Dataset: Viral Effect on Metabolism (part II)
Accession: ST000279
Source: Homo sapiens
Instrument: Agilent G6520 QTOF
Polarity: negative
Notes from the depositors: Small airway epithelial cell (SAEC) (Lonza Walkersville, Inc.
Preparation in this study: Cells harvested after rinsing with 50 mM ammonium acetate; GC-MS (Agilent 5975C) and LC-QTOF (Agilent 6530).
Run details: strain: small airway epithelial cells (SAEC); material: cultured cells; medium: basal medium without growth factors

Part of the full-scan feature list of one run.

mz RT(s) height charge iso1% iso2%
235.045 1952 1.9e3 - - -
326.022 1953 1.2e3 - - -
383.116 1954 1.7e3 - - -
210.921 1954 1.3e3 - - -
339.199 1954 1.1e3 - - -
156.951 1955 1.5e3 - - -
609.362 1956 1.3e3 - - -
250.037 1957 1.1e3 - - -
307.016 1958 1.7e3 - - -
261.123 1958 1.4e3 - - -
352.088 1959 1.7e3 - - -
344.999 1959 1.6e3 - - -
388.133 1959 1.5e3 - - -
419.247 1959 1.2e3 - - -
423.095 1960 1.4e3 - - -
365.251 1961 1.4e3 - - -
462.275 1961 1.2e3 - - -
459.309 1962 1.6e3 - - -
461.290 1963 1.8e3 - - -
301.072 1963 1.2e3 - - -
210.925 1963 1.2e3 - - -
564.339 1963 1.1e3 - - -
325.185 1964 1.9e3 - - -
366.154 1965 1.1e3 - - -
254.074 1966 1.3e3 - - -
194.985 1966 1.2e3 - - -
178.985 1966 1.2e3 - - -
255.024 1967 1.8e3 - - -
449.286 1968 1.1e3 - - -
388.137 1969 1.4e3 - - -
269.244 1969 1.3e3 - - -
297.152 1969 1.1e3 - - -
347.012 1969 1.1e3 - - -
221.030 1970 2.0e3 - - -
261.128 1970 1.3e3 - - -
195.041 1970 1.2e3 - - -
391.236 1970 1.2e3 - - -
383.120 1971 1.8e3 - - -
307.013 1972 2.4e3 - - -
194.986 1973 1.2e3 - - -
156.947 1974 1.3e3 - - -
301.072 1974 1.1e3 - - -
609.359 1974 1.1e3 - - -
434.291 1975 1.5e3 - - -
304.169 1975 1.4e3 - - -
210.922 1975 1.3e3 - - -
419.245 1975 1.2e3 - - -
334.147 1976 1.5e3 - - -
248.049 1977 2.3e3 - - -
255.028 1977 2.0e3 - - -
292.891 1977 1.6e3 - - -
326.022 1977 1.4e3 - - -
434.283 1979 1.4e3 - - -
344.997 1981 1.6e3 - - -
258.922 1983 1.4e3 - - -
423.092 1984 1.2e3 - - -
449.284 1986 1.1e3 - - -
473.284 1987 1.5e3 - - -
388.133 1987 1.4e3 - - -
289.109 1987 1.2e3 - - -
286.913 1988 1.3e3 - - -
367.072 1988 1.1e3 - - -
352.085 1989 1.6e3 - - -
255.026 1989 1.6e3 - - -
391.238 1989 1.3e3 - - -
418.254 1989 1.1e3 - - -
390.247 1990 1.4e3 - - -
367.062 1991 1.3e3 - - -
372.108 1992 1.2e3 - - -
369.104 1993 1.3e3 - - -
443.092 1993 1.3e3 - - -
156.949 1993 1.3e3 - - -
449.277 1994 1.2e3 - - -
459.306 1995 1.4e3 - - -
347.086 1996 1.2e3 - - -
441.110 1996 1.2e3 - - -
178.046 1997 1.2e3 - - -
287.045 1998 1.3e3 - - -
221.030 1999 1.9e3 - - -
235.042 1999 1.7e3 - - -
372.113 1999 1.2e3 - - -
255.026 2001 1.9e3 - - -
244.986 2001 1.1e3 - - -
287.102 2004 1.8e3 - - -
423.093 2005 1.5e3 - - -
443.088 2006 1.4e3 - - -
434.291 2006 1.2e3 - - -
530.965 2006 1.1e3 - - -
221.034 2009 1.9e3 - - -
391.236 2009 1.3e3 - - -
195.041 2009 1.3e3 - - -
582.367 2009 1.2e3 - - -
277.055 2010 1.4e3 - - -
591.339 2010 1.2e3 - - -
301.071 2010 1.1e3 - - -
609.358 2011 1.1e3 - - -
423.100 2012 1.2e3 - - -
263.102 2013 2.3e3 - - -
365.251 2013 1.4e3 - - -
352.091 2014 1.7e3 - - -
